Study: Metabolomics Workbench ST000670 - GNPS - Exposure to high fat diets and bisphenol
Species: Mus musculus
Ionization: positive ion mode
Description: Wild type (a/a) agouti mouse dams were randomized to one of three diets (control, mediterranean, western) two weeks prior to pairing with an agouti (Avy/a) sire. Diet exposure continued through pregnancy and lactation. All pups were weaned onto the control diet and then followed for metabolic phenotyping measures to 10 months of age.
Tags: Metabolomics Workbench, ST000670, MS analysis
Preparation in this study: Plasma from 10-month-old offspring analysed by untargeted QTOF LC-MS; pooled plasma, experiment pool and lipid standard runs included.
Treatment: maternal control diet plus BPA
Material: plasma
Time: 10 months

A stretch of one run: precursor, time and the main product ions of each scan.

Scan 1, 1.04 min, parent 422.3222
mz | I(rel)
422.3262 | 1.00
405.1601 | 0.26
358.1998 | 0.23
349.0947 | 0.20
337.2130 | 0.14
341.0932 | 0.11
292.9883 | 0.09
149.0264 | 0.04
397.2531 | 0.04
175.0136 | 0.04
295.1599 | 0.03
274.9729 | 0.03
85.0292 | 0.03
149.0961 | 0.03
313.1442 | 0.03
60.0827 | 0.02
358.2398 | 0.02
57.0726 | 0.01

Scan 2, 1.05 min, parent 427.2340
mz | I(rel)
422.3264 | 1.00
427.2341 | 0.91
59.0620 | 0.54
422.1943 | 0.35
405.1551 | 0.30
349.0936 | 0.18
341.0958 | 0.17
422.1393 | 0.15
293.0319 | 0.15
358.1981 | 0.11
422.2635 | 0.08
337.2201 | 0.08
119.0849 | 0.07
337.2551 | 0.05
410.2799 | 0.05
88.1118 | 0.04

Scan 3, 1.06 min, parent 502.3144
mz | I(rel)
494.3234 | 1.00
502.3156 | 0.94
184.0730 | 0.59
119.0851 | 0.24
88.1126 | 0.13
457.2592 | 0.12
263.1264 | 0.12
261.1112 | 0.11
439.2457 | 0.09
161.1317 | 0.09
476.3117 | 0.08
135.0791 | 0.05

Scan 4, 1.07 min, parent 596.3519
mz | I(rel)
566.3223 | 1.00
596.3520 | 0.44
184.0728 | 0.26
548.3148 | 0.08
502.3181 | 0.05

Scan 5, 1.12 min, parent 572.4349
mz | I(rel)
184.0731 | 1.00
568.3397 | 0.62
572.4354 | 0.32
555.4083 | 0.08
550.3287 | 0.06
124.9993 | 0.04

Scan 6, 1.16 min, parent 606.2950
mz | I(rel)
606.2952 | 1.00
590.3212 | 0.43
531.2475 | 0.27
547.2227 | 0.21
582.2957 | 0.05
407.2538 | 0.03
385.2744 | 0.02

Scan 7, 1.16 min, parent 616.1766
mz | I(rel)
606.2953 | 1.00
616.1746 | 0.49
547.2225 | 0.32
590.3221 | 0.16
531.2479 | 0.10
557.1623 | 0.04

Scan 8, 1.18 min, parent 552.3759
mz | I(rel)
385.2730 | 1.00
494.3230 | 0.58
526.2905 | 0.58
184.0727 | 0.08
552.3773 | 0.08

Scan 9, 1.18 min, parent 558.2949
mz | I(rel)
558.2945 | 1.00
499.2207 | 0.19
494.3229 | 0.14
385.2729 | 0.06
526.2904 | 0.05
162.9545 | 0.04
184.0719 | 0.02
552.3695 | 0.01
552.3096 | 0.01
337.2733 | 0.01

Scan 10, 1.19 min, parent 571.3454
mz | I(rel)
558.2937 | 1.00
571.3474 | 0.94
499.2224 | 0.27
184.0726 | 0.16
185.0755 | 0.09
186.0764 | 0.08
494.3204 | 0.07
553.3393 | 0.05

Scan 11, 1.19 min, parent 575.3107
mz | I(rel)
571.3449 | 1.00
558.2922 | 0.33
184.0715 | 0.13
499.2202 | 0.10
553.3391 | 0.10
186.0768 | 0.06
185.0748 | 0.06

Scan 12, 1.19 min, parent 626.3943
mz | I(rel)
568.3384 | 1.00
184.0724 | 0.17
626.3868 | 0.09
571.3456 | 0.09
550.3240 | 0.04

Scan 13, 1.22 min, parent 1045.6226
mz | I(rel)
1037.6571 | 1.00
544.3390 | 0.44
1045.6252 | 0.25
520.3391 | 0.21
494.3233 | 0.10
184.0730 | 0.05

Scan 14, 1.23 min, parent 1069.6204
mz | I(rel)
544.3402 | 1.00
1063.6735 | 0.61
1069.6265 | 0.48
568.3395 | 0.13
520.3388 | 0.10
184.0727 | 0.06

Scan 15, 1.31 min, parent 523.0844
mz | I(rel)
184.0724 | 1.00
186.0770 | 0.25
185.0754 | 0.24
505.3367 | 0.18
124.9993 | 0.12
502.3263 | 0.10
520.3381 | 0.09
104.1067 | 0.08
504.3343 | 0.06
187.0795 | 0.05
337.2747 | 0.05

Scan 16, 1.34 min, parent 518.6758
mz | I(rel)
502.2904 | 1.00
361.2732 | 0.86
484.2818 | 0.19
184.0716 | 0.12
330.2774 | 0.12
203.1778 | 0.04
269.2223 | 0.04

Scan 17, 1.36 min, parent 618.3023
mz | I(rel)
618.3060 | 1.00
558.2856 | 0.16
551.3129 | 0.11
502.2563 | 0.08
337.2049 | 0.04
473.1951 | 0.04
104.1067 | 0.03
499.2132 | 0.03
184.0715 | 0.02
551.8117 | 0.02
319.1926 | 0.02
443.1866 | 0.01
502.3303 | 0.01
526.3295 | 0.01
439.1956 | 0.01
520.3369 | 0.01
542.2902 | 0.01
542.3206 | 0.01
521.7744 | 0.01

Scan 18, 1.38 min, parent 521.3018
mz | I(rel)
184.0729 | 1.00
503.3319 | 0.53
185.0759 | 0.31
104.1077 | 0.20
124.9994 | 0.07
105.1105 | 0.06
519.6760 | 0.06
338.2763 | 0.04

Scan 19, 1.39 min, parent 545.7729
mz | I(rel)
184.0731 | 1.00
527.3314 | 0.22
185.0757 | 0.17
104.1073 | 0.13
124.9992 | 0.06
528.3358 | 0.05
521.3416 | 0.05

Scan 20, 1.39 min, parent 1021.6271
mz | I(rel)
520.3388 | 1.00
1021.6235 | 0.45
544.3377 | 0.16
545.3410 | 0.06
184.0726 | 0.05

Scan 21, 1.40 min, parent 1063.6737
mz | I(rel)
1063.6655 | 1.00
520.3387 | 0.14
544.3384 | 0.12
1060.2532 | 0.01
184.0723 | 0.01
1021.6211 | 0.01
647.4371 | 0.01
623.4372 | 0.01
502.3271 | 0.01
526.3277 | 0.01

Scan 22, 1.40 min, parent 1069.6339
mz | I(rel)
1063.6692 | 1.00
544.3372 | 0.50
520.3385 | 0.27
1069.6207 | 0.20
568.3362 | 0.04

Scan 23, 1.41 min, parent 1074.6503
mz | I(rel)
1063.6693 | 1.00
544.3379 | 0.82
1069.6443 | 0.76
1074.6492 | 0.34
1061.6499 | 0.25
542.3212 | 0.21
520.3365 | 0.20
568.3381 | 0.16
1062.6617 | 0.15
1016.6707 | 0.13
1039.6707 | 0.13
566.3198 | 0.12
567.3237 | 0.08
543.3240 | 0.07
545.3376 | 0.06
521.3457 | 0.06
1064.6783 | 0.06
558.2927 | 0.04
526.3281 | 0.04
1064.1631 | 0.04
184.0728 | 0.04

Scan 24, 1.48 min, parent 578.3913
mz | I(rel)
520.3391 | 1.00
184.0727 | 0.78
546.3539 | 0.53
518.3207 | 0.52
528.3439 | 0.13
459.2481 | 0.10
502.3296 | 0.04

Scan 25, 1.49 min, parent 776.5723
mz | I(rel)
776.5724 | 1.00
688.5186 | 0.37
591.3574 | 0.13
503.3058 | 0.08
133.0853 | 0.04
177.1114 | 0.03

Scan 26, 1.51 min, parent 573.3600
mz | I(rel)
534.2930 | 1.00
573.3622 | 0.49
475.2217 | 0.30
184.0718 | 0.12
518.3193 | 0.11
459.2467 | 0.08
186.0772 | 0.05
185.0749 | 0.05

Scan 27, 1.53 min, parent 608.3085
mz | I(rel)
608.3085 | 1.00
592.3326 | 0.96
533.2614 | 0.52
549.2350 | 0.19
409.2697 | 0.05
387.2876 | 0.04

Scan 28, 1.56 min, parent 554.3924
mz | I(rel)
496.3398 | 1.00
548.3592 | 0.29
184.0727 | 0.18
554.3914 | 0.07
478.3277 | 0.05

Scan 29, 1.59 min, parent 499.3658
mz | I(rel)
184.0726 | 1.00
185.0753 | 0.38
186.0767 | 0.21
497.3408 | 0.20
479.3304 | 0.19
481.3355 | 0.18
124.9993 | 0.11
104.1068 | 0.09
314.2772 | 0.08
187.0793 | 0.05
105.1097 | 0.04

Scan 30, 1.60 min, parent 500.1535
mz | I(rel)
184.0725 | 1.00
186.0769 | 0.77
481.3357 | 0.73
185.0755 | 0.60
187.0788 | 0.30
479.3315 | 0.18
497.3371 | 0.14
314.2760 | 0.13
124.9984 | 0.11
104.1050 | 0.10
105.1093 | 0.08
315.2777 | 0.07
127.0017 | 0.07
422.2540 | 0.06
443.2713 | 0.06
482.3647 | 0.06
316.2835 | 0.06
497.7545 | 0.05
497.7758 | 0.05
482.3402 | 0.05
480.3365 | 0.05
260.1092 | 0.05
106.1095 | 0.04

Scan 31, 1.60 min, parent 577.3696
mz | I(rel)
577.3699 | 1.00
570.3536 | 0.65
184.0724 | 0.31
552.3428 | 0.15

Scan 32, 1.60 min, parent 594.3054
mz | I(rel)
577.3694 | 1.00
594.3055 | 0.51
570.3555 | 0.16
184.0722 | 0.06
552.3417 | 0.04
534.2829 | 0.04

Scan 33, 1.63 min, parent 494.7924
mz | I(rel)
184.0715 | 1.00
478.3295 | 0.50
478.2244 | 0.29
104.1061 | 0.29
229.0016 | 0.17
86.1003 | 0.10
165.0315 | 0.05
435.1846 | 0.05
124.9941 | 0.04
184.0071 | 0.04

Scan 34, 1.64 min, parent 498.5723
mz | I(rel)
184.0729 | 1.00
480.3343 | 0.57
185.0757 | 0.46
186.0770 | 0.35
104.1075 | 0.25
105.1102 | 0.09
124.9992 | 0.07
496.7545 | 0.06
315.2792 | 0.05
86.0969 | 0.05

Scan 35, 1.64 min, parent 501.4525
mz | I(rel)
498.3434 | 1.00
184.0726 | 0.61
185.0760 | 0.28
480.3354 | 0.28
186.0769 | 0.23
124.9985 | 0.07
315.2792 | 0.06

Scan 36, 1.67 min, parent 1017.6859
mz | I(rel)
1017.6830 | 1.00
522.3550 | 0.13
496.3395 | 0.13
184.0730 | 0.03
1014.4197 | 0.02
625.4542 | 0.01
478.3287 | 0.01
504.3440 | 0.01
599.4366 | 0.01

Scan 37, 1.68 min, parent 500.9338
mz | I(rel)
468.3878 | 1.00
283.1744 | 0.79
451.3607 | 0.26
177.1122 | 0.08
133.0848 | 0.05

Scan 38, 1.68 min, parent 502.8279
mz | I(rel)
468.3898 | 1.00
443.2748 | 0.62
283.1755 | 0.40
451.3614 | 0.33
500.3431 | 0.31
443.2929 | 0.10
500.3591 | 0.10
482.3436 | 0.07
399.2386 | 0.06
186.0767 | 0.05
104.1050 | 0.05
283.1535 | 0.05

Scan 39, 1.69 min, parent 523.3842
mz | I(rel)
184.0727 | 1.00
505.3470 | 0.37
185.0756 | 0.32
104.1076 | 0.14
124.9993 | 0.06
521.6840 | 0.04

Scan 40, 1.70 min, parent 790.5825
mz | I(rel)
790.5860 | 1.00
184.0722 | 0.17
523.3527 | 0.12
591.3560 | 0.12
185.0750 | 0.05
505.3457 | 0.04
133.0845 | 0.03
177.1113 | 0.02
124.9983 | 0.02
773.5609 | 0.01
340.2906 | 0.01
547.3295 | 0.01
